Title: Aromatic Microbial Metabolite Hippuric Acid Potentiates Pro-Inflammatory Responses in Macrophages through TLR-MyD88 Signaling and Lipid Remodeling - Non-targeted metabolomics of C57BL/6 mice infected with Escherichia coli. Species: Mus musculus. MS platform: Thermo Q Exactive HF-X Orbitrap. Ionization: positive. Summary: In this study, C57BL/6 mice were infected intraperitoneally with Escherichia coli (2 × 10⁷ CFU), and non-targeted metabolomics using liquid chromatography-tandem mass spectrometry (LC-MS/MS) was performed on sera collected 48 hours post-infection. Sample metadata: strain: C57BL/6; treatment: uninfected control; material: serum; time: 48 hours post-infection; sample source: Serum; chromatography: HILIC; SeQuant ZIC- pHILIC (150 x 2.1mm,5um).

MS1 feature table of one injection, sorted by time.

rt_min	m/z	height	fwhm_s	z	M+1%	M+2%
0.17	104.1072	1.6e6	8	-	-	-
0.19	190.1079	3.4e6	9	-	-	-
0.27	61.0400	2.3e6	7	-	-	-
0.27	59.0607	1.1e6	17	-	-	-
0.31	194.0851	6.4e6	24	-	-	-
0.33	141.1139	5.2e6	15	-	-	-
0.35	195.1232	5.8e6	10	-	-	-
0.46	190.1079	3.5e6	18	-	-	-
0.48	168.1235	5.4e6	86	-	-	-
0.59	212.1014	3.2e5	37	-	-	-
0.61	59.0607	1.2e6	23	-	-	-
0.63	141.1138	5.3e6	18	-	-	-
0.71	212.0896	3.4e5	27	-	-	-
0.75	152.1285	4.0e6	32	-	-	-
0.75	217.1075	3.0e6	10	-	-	-
0.76	118.0865	3.7e6	47	-	-	-
0.76	190.1078	3.5e6	26	-	-	-
0.76	104.1072	2.1e6	39	1	5	-
0.84	141.1138	5.2e6	6	-	-	-
0.84	59.0607	1.2e6	56	-	-	-
0.86	61.0400	2.4e6	11	-	-	-
0.88	172.1336	1.9e6	26	-	-	-
0.92	141.1138	5.1e6	8	-	-	-
0.94	217.1075	3.2e6	8	-	-	-
0.97	124.0972	1.5e6	29	-	-	-
0.99	130.1594	1.6e6	66	-	-	-
0.99	212.0995	4.7e5	9	-	-	-
1.01	88.0759	4.5e6	26	-	-	-
1.01	190.1077	3.3e6	6	-	-	-
1.03	141.1138	5.0e6	41	-	-	-
1.03	122.0815	1.8e6	14	-	-	-
1.05	86.0603	1.1e6	24	-	-	-
1.07	152.1285	4.2e6	156	-	-	-
1.09	212.0908	4.4e5	10	-	-	-
1.13	190.1078	3.3e6	14	-	-	-
1.13	118.0865	3.3e6	36	-	-	-
1.17	194.0850	6.4e6	24	-	-	-
1.20	624.4997	5.9e5	8	1	55	-
1.20	566.4216	4.1e5	7	-	-	-
1.20	600.4993	3.4e5	6	-	-	-
1.22	576.4997	2.4e6	8	1	38	-
1.22	559.4732	1.5e6	8	1	36	-
1.22	578.5158	1.4e6	8	1	40	-
1.22	574.4842	1.1e6	8	1	37	-
1.22	548.4684	9.6e5	8	1	30	-
1.22	552.4998	7.1e5	7	1	36	-
1.22	543.4782	6.4e5	8	-	-	-
1.22	540.4058	6.2e5	9	-	-	-
1.22	580.5318	4.9e5	6	-	-	-
1.22	546.4527	4.9e5	8	-	-	-
1.22	557.4576	4.7e5	9	-	-	-
1.22	598.4840	4.7e5	7	-	-	-
1.22	568.4375	4.4e5	6	-	-	-
1.22	542.4217	4.2e5	8	-	-	-
1.22	572.4682	3.8e5	7	-	-	-
1.24	251.2010	1.7e6	13	1	19	-
1.24	561.4890	1.7e6	9	1	47	-
1.24	520.4372	1.2e6	7	1	33	-
1.24	577.4837	1.1e6	8	1	37	-
1.24	503.4103	1.1e6	9	-	-	-
1.24	505.4261	1.0e6	9	1	36	-
1.24	518.4214	7.6e5	8	-	-	-
1.24	545.4939	7.0e5	8	-	-	-
1.24	533.4576	6.4e5	7	-	-	-
1.24	522.4529	6.4e5	7	-	-	-
1.24	363.3110	6.2e5	7	-	-	-
1.24	550.4844	6.2e5	7	1	50	-
1.24	517.4627	5.8e5	7	-	-	-
1.24	575.4681	5.8e5	8	-	-	-
1.24	519.4055	5.7e5	8	-	-	-
1.24	579.4997	5.5e5	8	-	-	-
1.24	535.4731	4.8e5	6	-	-	-
1.24	475.2980	4.6e5	6	-	-	-
1.24	531.4419	4.5e5	9	-	-	-
1.24	563.5051	4.5e5	6	-	-	-
1.24	488.3742	4.4e5	7	-	-	-
1.24	424.3639	4.4e5	6	-	-	-
1.24	596.5261	4.4e5	6	-	-	-
1.24	489.4311	3.6e5	7	-	-	-
1.24	544.4372	3.5e5	7	-	-	-
1.24	459.3841	3.4e5	7	-	-	-
1.24	551.4685	3.4e5	4	-	-	-
1.26	223.1698	4.2e6	11	1	12	-
1.26	492.4056	1.4e6	9	1	32	-
1.26	449.3632	1.4e6	9	1	36	-
1.26	466.3899	1.3e6	8	-	-	-
1.26	460.2947	1.3e6	7	-	-	-
1.26	416.2683	1.2e6	7	-	-	-
1.26	468.4056	1.1e6	9	-	-	-
1.26	462.3585	9.9e5	8	1	37	-
1.26	494.4212	9.8e5	8	1	32	-
1.26	475.3790	9.2e5	7	-	-	-
1.26	490.3899	8.6e5	8	1	38	-
1.26	521.4213	8.3e5	8	-	-	-
1.26	469.3893	8.3e5	7	-	-	-
1.26	477.3947	8.1e5	7	-	-	-
1.26	350.2073	7.9e5	7	-	-	-
1.26	359.1858	7.8e5	9	-	-	-
1.26	319.2849	7.6e5	7	-	-	-
1.26	434.7808	7.1e5	8	2	42	-
